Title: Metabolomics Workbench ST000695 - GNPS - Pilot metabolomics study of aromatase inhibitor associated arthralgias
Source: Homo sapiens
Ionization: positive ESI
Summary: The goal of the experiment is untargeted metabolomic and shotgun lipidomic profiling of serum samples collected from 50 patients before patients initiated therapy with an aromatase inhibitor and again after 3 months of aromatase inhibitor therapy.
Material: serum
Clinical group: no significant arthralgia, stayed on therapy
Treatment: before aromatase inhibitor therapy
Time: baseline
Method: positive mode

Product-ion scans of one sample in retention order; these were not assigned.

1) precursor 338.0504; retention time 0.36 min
71.0340 : 1970
73.0312 : 388
88.0590 : 1722
90.0554 : 329
105.0844 : 422
177.0327 : 9902
179.0295 : 10000
194.0584 : 223
196.0554 : 265
230.0337 : 385
232.0290 : 773
283.0315 : 326
285.0306 : 1577

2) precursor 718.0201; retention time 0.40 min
112.8941 : 10000
136.9398 : 4236
234.9152 : 4438
268.8313 : 7917
276.8987 : 4217
278.8967 : 3627
292.8693 : 4542
292.8855 : 4956
294.8763 : 4975
300.9534 : 4081
316.9221 : 8485
578.9080 : 3485
619.8086 : 3605
619.9158 : 2704

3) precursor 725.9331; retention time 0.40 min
112.8950 : 3062
136.9398 : 4021
218.9431 : 10000
234.9169 : 5435
270.8294 : 4010
292.8769 : 8534
294.8716 : 7418
308.8530 : 4675
316.9134 : 5918
332.8895 : 3842
578.8979 : 6397
627.8173 : 3332
627.8721 : 6664
665.9166 : 3432

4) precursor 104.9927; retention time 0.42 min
61.0891 : 745
64.0192 : 10000
104.9949 : 4536

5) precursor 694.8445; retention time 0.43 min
136.9397 : 3223
218.9425 : 3049
234.9189 : 3469
316.9208 : 6440
318.9168 : 5723
334.8913 : 2900
400.9242 : 2220
416.8948 : 2937
496.8995 : 2834
498.9040 : 6060
514.8652 : 4700
594.8636 : 3008
596.8762 : 8208
694.8513 : 10000

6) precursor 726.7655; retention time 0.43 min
136.9413 : 2991
218.9457 : 3223
284.9742 : 3592
292.8747 : 4973
300.9477 : 6877
316.9220 : 3636
332.8917 : 3928
334.8909 : 2815
448.9760 : 2915
464.9515 : 8456
530.8245 : 6140
546.9531 : 9735
562.9274 : 9163
726.7710 : 10000

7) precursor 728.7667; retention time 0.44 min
292.8715 : 4496
294.8679 : 3540
300.9449 : 1650
302.9450 : 2070
450.8120 : 1851
464.9470 : 1709
532.8104 : 1829
532.8608 : 4393
548.9556 : 1805
564.7517 : 2261
564.9314 : 1884
630.8113 : 2788
646.9445 : 2420
728.7625 : 10000

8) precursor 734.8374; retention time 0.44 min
218.9444 : 1150
276.9057 : 1027
292.8743 : 4126
300.9462 : 1987
398.9257 : 1064
414.8922 : 1142
456.8745 : 2732
472.8646 : 2544
496.8992 : 1500
538.8774 : 2827
554.8544 : 4792
570.8358 : 1406
636.8689 : 3628
734.8407 : 10000

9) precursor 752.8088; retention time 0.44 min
218.9395 : 1335
292.8761 : 2325
294.8747 : 4282
316.9179 : 1713
458.8889 : 1412
472.8578 : 1812
474.8454 : 4592
490.8294 : 2131
556.8658 : 2001
570.8414 : 1991
572.8359 : 5269
654.8346 : 3972
654.8778 : 2043
752.8088 : 10000

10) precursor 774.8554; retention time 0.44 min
136.9416 : 1393
218.9438 : 2179
234.9184 : 1790
300.9462 : 2651
316.9212 : 7617
332.8924 : 2192
398.9222 : 2402
414.8975 : 2347
480.9286 : 2397
496.9004 : 6470
578.9093 : 4185
594.8771 : 5786
676.8829 : 3135
774.8569 : 10000

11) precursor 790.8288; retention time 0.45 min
136.9408 : 1276
218.9445 : 1669
234.9181 : 3022
316.9215 : 7412
332.8941 : 3745
398.9250 : 1247
414.8969 : 4287
496.9015 : 4851
512.8747 : 4199
594.8044 : 702
594.8774 : 6548
610.8505 : 5688
692.8571 : 3303
790.8287 : 10000

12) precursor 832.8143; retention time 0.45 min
276.9026 : 1191
292.8761 : 4910
316.9201 : 2157
456.8844 : 2527
472.8590 : 3938
538.8970 : 1237
554.8638 : 3914
570.8312 : 2776
636.8545 : 2234
652.8336 : 2603
668.8134 : 930
676.8782 : 1455
734.8389 : 5225
832.8145 : 10000

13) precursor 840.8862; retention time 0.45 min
218.9434 : 1196
300.9446 : 2825
316.9213 : 3608
382.9514 : 928
398.9184 : 1659
464.9456 : 1742
480.9264 : 4395
496.8998 : 1901
562.9313 : 4722
578.8986 : 4036
644.9393 : 1006
660.9050 : 3350
742.9125 : 3379
840.8907 : 10000

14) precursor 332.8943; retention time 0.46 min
136.9410 : 10000
234.9182 : 8320
332.8956 : 1906

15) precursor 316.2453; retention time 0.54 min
60.0843 : 777
85.0309 : 10000
120.9655 : 441
123.0810 : 890
135.0812 : 932
144.1044 : 481
147.0862 : 487
147.1178 : 243
155.1456 : 874
257.1794 : 5145
263.1683 : 325

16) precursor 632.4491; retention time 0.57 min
89.0627 : 219
133.0866 : 261
147.1005 : 221
217.1119 : 254
218.1202 : 277
218.1954 : 187
415.2165 : 293
426.1414 : 380
437.1930 : 2075
438.1967 : 3962
453.1647 : 441
454.1703 : 494
615.4350 : 537
632.4525 : 10000

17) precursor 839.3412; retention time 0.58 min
425.1370 : 2583
453.1683 : 10000
839.3435 : 1052

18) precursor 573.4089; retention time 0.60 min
89.0624 : 532
124.9899 : 456
133.0849 : 831
177.1133 : 334
185.0106 : 511
379.0938 : 366
416.2090 : 256
453.1655 : 3413
471.1444 : 408
513.1375 : 284
513.1821 : 10000
531.2065 : 578
564.8986 : 1340
573.4119 : 5723

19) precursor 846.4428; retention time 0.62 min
119.0863 : 1167
135.0808 : 349
281.1391 : 768
415.2116 : 10000
432.2384 : 4016
846.4437 : 1494

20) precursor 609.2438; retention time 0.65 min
116.9688 : 820
195.0365 : 10000
609.2409 : 3469

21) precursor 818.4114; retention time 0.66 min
119.0864 : 891
135.0816 : 228
281.1389 : 594
387.1816 : 1840
404.2093 : 1223
415.2113 : 10000
432.2374 : 4797
818.4108 : 1798

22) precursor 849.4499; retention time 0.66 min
119.0868 : 1866
120.0885 : 919
135.0795 : 435
281.1400 : 487
282.1432 : 508
415.2113 : 4631
416.2151 : 10000
417.2172 : 9121
418.2225 : 4927
432.2383 : 2079
433.2404 : 5337
434.2437 : 4575
435.2467 : 2588
849.4534 : 5254

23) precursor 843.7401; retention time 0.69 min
416.2148 : 1522
429.2396 : 703
429.3022 : 1266
432.2367 : 1128
437.1935 : 1844
453.1696 : 10000
454.1720 : 1012
455.1646 : 2896
456.1739 : 2391
457.1757 : 2212
665.9481 : 701
835.0960 : 981
840.8463 : 591
840.9322 : 591

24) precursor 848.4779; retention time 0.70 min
119.0859 : 1521
120.0894 : 561
135.0806 : 351
281.1384 : 559
282.1415 : 417
415.2121 : 6733
416.2161 : 10000
417.2188 : 6299
432.2385 : 3230
433.2422 : 4849
434.2453 : 3169

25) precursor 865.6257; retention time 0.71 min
415.2127 : 445
416.2140 : 518
417.2249 : 218
433.2332 : 190
434.2243 : 135
437.1934 : 452
450.2430 : 109
451.1519 : 1864
451.2704 : 279
453.1679 : 5322
862.7279 : 131
865.6190 : 10000

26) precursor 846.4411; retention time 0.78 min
119.0863 : 951
135.0811 : 249
281.1395 : 606
415.2123 : 10000
432.2393 : 3215
846.4445 : 1053

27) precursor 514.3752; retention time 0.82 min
83.0868 : 866
89.0601 : 357
100.1138 : 10000
119.0869 : 3743
135.0813 : 925
159.1378 : 727
203.1658 : 282
281.1383 : 863
371.2275 : 547
415.2129 : 8207
454.1675 : 1115
497.3737 : 2212
505.8677 : 910
512.7460 : 329

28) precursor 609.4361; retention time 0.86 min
116.9683 : 768
195.0367 : 10000
600.9294 : 244
609.4387 : 1743

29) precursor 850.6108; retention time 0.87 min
119.0858 : 179
415.2096 : 222
416.2145 : 456
417.2229 : 518
418.2189 : 425
419.2248 : 199
434.2484 : 162
435.1598 : 1987
435.2554 : 271
436.1641 : 1968
437.1909 : 636
438.1955 : 560
453.1659 : 129
850.6069 : 10000

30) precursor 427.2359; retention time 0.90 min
58.8879 : 84
59.0636 : 3398
119.0873 : 90
173.1621 : 72
232.9880 : 147
283.1758 : 123
284.1813 : 139
324.3290 : 82
410.2840 : 111
410.3251 : 1071
427.2376 : 10000

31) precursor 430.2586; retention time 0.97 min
105.0671 : 244
111.0446 : 299
119.0849 : 347
120.0849 : 298
133.0652 : 10000
251.1314 : 7441
263.1318 : 441
279.1226 : 1881
385.2016 : 1605
395.1811 : 396
413.1971 : 2625
430.2610 : 3418

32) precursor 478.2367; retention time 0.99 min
119.0859 : 1703
165.0307 : 616
297.1230 : 201
297.1420 : 223
353.1914 : 1545
433.1870 : 1860
437.1965 : 650
461.2229 : 10000
461.2927 : 250
478.2329 : 2522

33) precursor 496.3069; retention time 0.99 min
59.0660 : 121
83.0879 : 179
100.1127 : 2014
195.0388 : 124
197.1943 : 290
283.1769 : 530
397.2104 : 922
436.1554 : 411
436.1813 : 308
437.1900 : 103
479.3624 : 388
496.3044 : 10000

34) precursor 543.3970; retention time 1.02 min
104.1068 : 2053
131.1039 : 526
159.1414 : 941
184.0740 : 6346
185.0751 : 1801
203.1689 : 572
470.1271 : 1696
487.1021 : 3083
525.3032 : 1512
525.3275 : 1512
526.1856 : 2086
526.3990 : 658
534.8890 : 3477
543.3995 : 10000

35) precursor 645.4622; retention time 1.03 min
89.0608 : 139
103.0792 : 399
133.0938 : 227
145.1219 : 237
159.1409 : 186
160.1409 : 124
191.1298 : 305
203.1635 : 105
230.2478 : 2406
231.2516 : 1733
233.1879 : 150
305.2416 : 343
636.9557 : 1301
645.4667 : 10000

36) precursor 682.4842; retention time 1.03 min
159.1370 : 255
249.1804 : 160
469.3315 : 438
682.4819 : 10000

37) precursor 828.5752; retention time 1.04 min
119.0868 : 2699
159.1405 : 1664
263.1260 : 1070
309.8774 : 2322
372.3053 : 2863
397.2067 : 10000
414.2209 : 5368
414.2538 : 1342
415.1913 : 2015
415.2100 : 9886
432.2403 : 5487

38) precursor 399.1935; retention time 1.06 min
83.0513 : 681
117.0666 : 668
119.0860 : 5073
135.0791 : 514
147.0758 : 453
175.0166 : 615
227.0457 : 827
235.1454 : 491
256.9678 : 684
279.1304 : 446
287.0709 : 2294
338.9701 : 2317
343.1286 : 10000
356.9785 : 605

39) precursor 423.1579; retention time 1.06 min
133.0636 : 96
349.0995 : 815
350.1053 : 969
406.1646 : 1720
423.1568 : 10000

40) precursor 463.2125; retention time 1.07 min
59.0632 : 2371
161.1186 : 211
195.0365 : 930
227.0230 : 1003
343.0954 : 617
463.2107 : 10000

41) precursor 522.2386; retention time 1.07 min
105.0701 : 823
119.0509 : 328
145.1207 : 340
260.9970 : 729
265.1126 : 245
337.0304 : 1705
393.0901 : 4702
449.1501 : 10000
467.1457 : 244
505.2022 : 821
505.2268 : 4714
513.3727 : 1180
522.2395 : 1541

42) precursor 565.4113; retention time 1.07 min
59.0643 : 997
103.0758 : 452
133.0845 : 684
159.1382 : 468
205.1453 : 637
217.1772 : 546
371.0569 : 571
461.8304 : 638
489.8645 : 656
505.2995 : 667
506.2395 : 2146
548.2682 : 1216
556.8971 : 3276
565.4119 : 10000

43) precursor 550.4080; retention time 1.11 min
119.0510 : 2010
145.1139 : 683
263.1876 : 920
292.7256 : 970
305.2365 : 991
385.1701 : 1113
399.1849 : 1699
399.1987 : 850
477.1558 : 1858
477.1817 : 2168
494.1819 : 1576
533.2629 : 982
541.8970 : 2474
550.4076 : 10000

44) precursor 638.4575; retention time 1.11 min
59.0538 : 261
115.1107 : 159
131.1058 : 170
133.0892 : 543
159.1368 : 250
177.1125 : 198
481.2351 : 435
578.3667 : 238
597.1349 : 363
603.4646 : 486
621.3150 : 740
629.9434 : 373
629.9614 : 373
638.4634 : 10000

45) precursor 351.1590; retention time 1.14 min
133.0247 : 430
193.0654 : 5442
218.0799 : 551
231.0816 : 567
233.1037 : 2279
277.0843 : 8428
319.2245 : 10000
333.2920 : 3065

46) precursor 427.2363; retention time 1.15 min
59.0629 : 4531
59.0837 : 154
101.0596 : 134
233.0046 : 1221
367.1482 : 767
427.2353 : 10000

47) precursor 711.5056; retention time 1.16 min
134.0898 : 210
415.1958 : 2581
416.2007 : 1108
547.3321 : 423
711.5020 : 10000

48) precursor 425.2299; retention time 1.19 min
59.0615 : 373
131.0948 : 834
133.0660 : 4001
144.0865 : 875
150.0285 : 297
159.1170 : 10000
172.9147 : 1277
187.1102 : 6479
233.1187 : 3152
275.1756 : 1208
291.1666 : 2397
408.1519 : 981

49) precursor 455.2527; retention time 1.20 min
59.0627 : 8101
446.8305 : 671
455.2541 : 10000

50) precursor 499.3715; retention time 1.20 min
59.0512 : 636
59.0624 : 1364
115.1111 : 444
173.1533 : 1089
390.9934 : 546
482.3766 : 1819
490.8555 : 5503
490.8868 : 1223
497.8263 : 1847
499.3759 : 10000

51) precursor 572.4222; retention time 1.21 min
89.0635 : 392
133.0849 : 545
147.1033 : 344
177.1122 : 352
184.0758 : 385
191.1253 : 392
205.1444 : 325
221.1367 : 281
229.2122 : 257
274.2738 : 313
537.4163 : 263
555.4092 : 1476
563.9075 : 1704
572.4265 : 10000

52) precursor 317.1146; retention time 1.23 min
93.0743 : 339
98.9766 : 262
109.0989 : 183
196.9577 : 800
214.9606 : 386
236.2472 : 270
246.2281 : 895
256.9677 : 1266
264.2363 : 570
274.9720 : 800
281.2456 : 1030
282.2480 : 1696
300.2628 : 1444
317.1148 : 10000

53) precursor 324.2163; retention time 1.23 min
57.0731 : 546
115.0751 : 1292
149.0238 : 7812
201.0502 : 341
205.0867 : 2413
265.1201 : 392
279.0911 : 2212
279.1618 : 10000
289.2083 : 1638
307.2319 : 1688
324.2121 : 7217

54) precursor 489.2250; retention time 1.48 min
59.0633 : 3403
105.0704 : 181
119.0842 : 257
120.0921 : 193
133.0650 : 814
472.2644 : 255
489.2291 : 10000

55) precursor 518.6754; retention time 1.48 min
86.0969 : 403
146.9818 : 2868
184.0729 : 201
257.2433 : 369
313.2719 : 3908
455.1922 : 421
459.2486 : 10000

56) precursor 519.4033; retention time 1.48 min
146.9793 : 1686
199.0351 : 661
313.2700 : 1290
314.2821 : 3949
325.2884 : 676
399.1620 : 1123
451.1552 : 1094
459.1826 : 1907
459.2416 : 1405
459.2701 : 803
460.2511 : 10000
477.2029 : 819
517.6581 : 852
519.4046 : 1876

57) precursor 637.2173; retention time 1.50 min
59.0625 : 1389
116.9623 : 75
184.0746 : 219
195.0358 : 1131
367.1790 : 177
443.1996 : 194
517.3420 : 262
533.1932 : 319
539.3203 : 107
539.8069 : 553
577.1703 : 166
577.3755 : 553
635.1609 : 174
637.2209 : 10000

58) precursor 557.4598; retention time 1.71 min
89.0617 : 1577
133.0863 : 3195
134.0900 : 826
177.1137 : 1711
178.1167 : 753
327.2115 : 348
328.2049 : 711
371.2278 : 7840
372.2316 : 10000
498.3380 : 357
499.3419 : 1064
522.4235 : 591
540.3882 : 354
540.4169 : 2921

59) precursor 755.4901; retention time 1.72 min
104.1099 : 817
184.0761 : 1036
427.0199 : 631
459.2500 : 3210
460.2696 : 1967
478.3209 : 668
478.3441 : 1114
496.3337 : 10000
497.3333 : 2321
497.3573 : 1979
518.3190 : 9985
519.3109 : 3298
519.3328 : 2554
755.4959 : 4019

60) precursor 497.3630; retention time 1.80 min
86.0973 : 412
104.1079 : 2494
105.1111 : 628
124.9995 : 579
184.0735 : 10000
185.0764 : 2808
314.2774 : 640
420.2596 : 276
479.3317 : 4613
495.7506 : 366

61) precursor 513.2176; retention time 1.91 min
116.9754 : 190
148.8941 : 338
184.0756 : 387
185.0756 : 235
186.0745 : 240
195.0361 : 1046
232.9858 : 1039
250.9872 : 973
319.1956 : 953
327.2052 : 318
393.1811 : 274
457.1498 : 8857
460.3927 : 216
513.2192 : 10000

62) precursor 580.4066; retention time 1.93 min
104.1080 : 233
184.0728 : 1231
504.3448 : 653
522.3564 : 10000
580.4072 : 1416

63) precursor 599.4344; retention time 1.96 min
319.1961 : 10000
337.2062 : 2026
599.4326 : 5620

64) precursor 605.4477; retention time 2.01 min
59.0632 : 453
217.0176 : 696
324.1831 : 360
325.2108 : 10000
411.0413 : 462
434.2535 : 201
535.3306 : 255

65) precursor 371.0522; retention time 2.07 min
59.0623 : 1730
59.0670 : 346
116.9671 : 3337
116.9730 : 730
195.0364 : 7944
268.9482 : 2214
329.0049 : 3674
355.0705 : 2544
371.0567 : 10000

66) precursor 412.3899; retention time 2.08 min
59.0638 : 6001
100.1143 : 605
115.0791 : 389
175.1413 : 320
217.0099 : 535
217.0248 : 802
218.0309 : 1608
232.9837 : 1200
293.0033 : 1760
293.0117 : 621
352.0382 : 681
394.2997 : 961
395.2777 : 721
412.3865 : 10000

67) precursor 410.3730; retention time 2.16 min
59.0634 : 4036
113.1347 : 551
115.0759 : 757
149.0237 : 8452
167.0329 : 609
261.1420 : 381
261.1559 : 381
279.1576 : 944
352.3227 : 442
392.3626 : 373
393.2261 : 1992
393.2536 : 1089
393.3293 : 747
410.3746 : 10000

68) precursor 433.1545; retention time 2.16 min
147.0209 : 393
147.1169 : 352
159.0795 : 172
215.1434 : 449
223.0511 : 834
241.0639 : 173
244.9977 : 436
271.2053 : 688
279.1139 : 796
321.0280 : 1927
335.1762 : 1381
377.0895 : 4326
416.2154 : 171
433.1541 : 10000

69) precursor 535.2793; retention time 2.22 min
244.9955 : 329
295.1962 : 418
313.2094 : 251
321.0284 : 789
322.0347 : 777
355.2209 : 287
377.0912 : 644
378.0963 : 1385
433.1544 : 3223
433.1834 : 295
434.1566 : 10000
490.2136 : 779
535.2742 : 8179

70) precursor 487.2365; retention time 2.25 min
69.0747 : 91
151.0488 : 348
179.0062 : 74
197.0138 : 193
217.0974 : 1059
235.1082 : 2999
281.0745 : 2289
426.9995 : 390
427.0205 : 171
445.0208 : 319
487.2386 : 10000

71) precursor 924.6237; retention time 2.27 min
195.1212 : 2871
377.3272 : 5737
394.3526 : 10000
531.2769 : 346
924.6179 : 1190

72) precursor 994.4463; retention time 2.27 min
377.0922 : 1676
433.1562 : 2556
489.2180 : 10000
506.2409 : 3992
865.3093 : 1202
921.3608 : 367
921.3889 : 380
994.4522 : 4966

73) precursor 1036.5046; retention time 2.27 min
119.0858 : 297
307.1185 : 231
397.2024 : 696
411.1808 : 331
531.2758 : 10000
547.2684 : 291
548.3016 : 4138
1036.5081 : 3647

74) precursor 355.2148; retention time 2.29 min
295.1949 : 10000
313.2061 : 4054
331.2181 : 380
355.2176 : 1150

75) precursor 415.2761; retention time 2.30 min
119.0859 : 366
295.1940 : 10000
313.2039 : 4507
331.2143 : 343
355.2159 : 2437
373.2248 : 792
415.2812 : 3704

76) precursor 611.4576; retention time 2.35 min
279.2331 : 246
295.1945 : 8940
313.2058 : 4104
355.2153 : 1172
404.3613 : 278
491.2319 : 367
551.4348 : 10000
558.4570 : 373
569.4247 : 309
569.4491 : 1215
576.4663 : 1040
576.4846 : 400
594.4761 : 1047
611.4583 : 2305

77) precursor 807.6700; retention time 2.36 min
184.0735 : 332
295.1946 : 4224
313.2016 : 1093
489.2229 : 515
490.2316 : 1393
491.2177 : 1755
551.4349 : 10000
613.4496 : 577
649.3952 : 386
687.3502 : 1375
747.3810 : 382
747.4274 : 287
747.4667 : 1609
807.6714 : 5928

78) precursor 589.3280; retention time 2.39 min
59.0626 : 1055
531.2768 : 95
589.3259 : 10000

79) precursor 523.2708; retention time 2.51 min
59.0634 : 1681
184.0700 : 1371
331.1534 : 491
403.2068 : 2673
421.2175 : 237
463.2110 : 516
463.2332 : 129
463.2484 : 258
469.4153 : 130
523.2716 : 10000

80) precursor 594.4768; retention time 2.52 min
375.3319 : 525
391.3615 : 536
463.3668 : 875
541.4766 : 1654
559.4716 : 10000
577.4786 : 2732
577.5036 : 1570
594.4817 : 2583

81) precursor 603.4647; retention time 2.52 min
321.2108 : 10000
339.2216 : 2401
603.4675 : 6748

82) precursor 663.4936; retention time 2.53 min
321.2108 : 8052
339.2218 : 2006
381.2345 : 848
603.4639 : 10000

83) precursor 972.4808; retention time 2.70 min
581.2427 : 1354
637.3056 : 10000
654.3321 : 2473
972.4822 : 2068

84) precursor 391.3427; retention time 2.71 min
89.0606 : 693
107.0720 : 1233
109.9475 : 468
133.0855 : 1202
149.0218 : 6274
151.1007 : 549
167.0300 : 577
177.1063 : 1586
195.1214 : 10000
195.1398 : 1516
251.0398 : 1180
251.0518 : 826
391.3469 : 6816

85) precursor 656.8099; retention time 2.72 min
525.1813 : 253
526.1830 : 406
527.1858 : 900
581.2404 : 720
582.2453 : 869
583.2467 : 3875
637.3005 : 2377
638.3084 : 249
639.3105 : 10000
640.3141 : 227
654.3307 : 310
656.8088 : 646

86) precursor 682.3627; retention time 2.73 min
337.0265 : 62
525.1820 : 206
581.2400 : 1210
637.3057 : 2150
682.3613 : 10000

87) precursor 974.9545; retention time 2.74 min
581.2423 : 1180
582.2425 : 504
583.2487 : 296
637.3038 : 10000
638.3085 : 2430
639.3072 : 2040
640.3069 : 1204
641.3134 : 270
654.3287 : 1769
655.3316 : 424
656.3314 : 615
659.2851 : 7158
966.4490 : 332
974.9596 : 6792

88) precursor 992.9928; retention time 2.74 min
355.3322 : 607
525.1747 : 492
581.2294 : 1747
581.2565 : 712
637.3063 : 10000
654.3250 : 2462
659.2952 : 827
695.3538 : 8213
993.0015 : 846

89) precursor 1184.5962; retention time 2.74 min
397.2005 : 473
411.1777 : 265
531.2732 : 10000
548.3011 : 1091
637.3014 : 688
654.3300 : 219
1184.5979 : 4111

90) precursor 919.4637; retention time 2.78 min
119.0863 : 387
263.1278 : 200
397.2033 : 513
411.1783 : 240
531.2745 : 7769
548.3019 : 980
581.2424 : 1757
582.2462 : 468
637.3046 : 10000
638.3104 : 2383
654.3312 : 2335
919.4631 : 447

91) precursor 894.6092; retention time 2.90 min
151.0959 : 3535
347.3193 : 7739
364.3427 : 10000
397.2144 : 591
531.2584 : 1139
531.2913 : 2073
554.2698 : 698
894.5994 : 1952
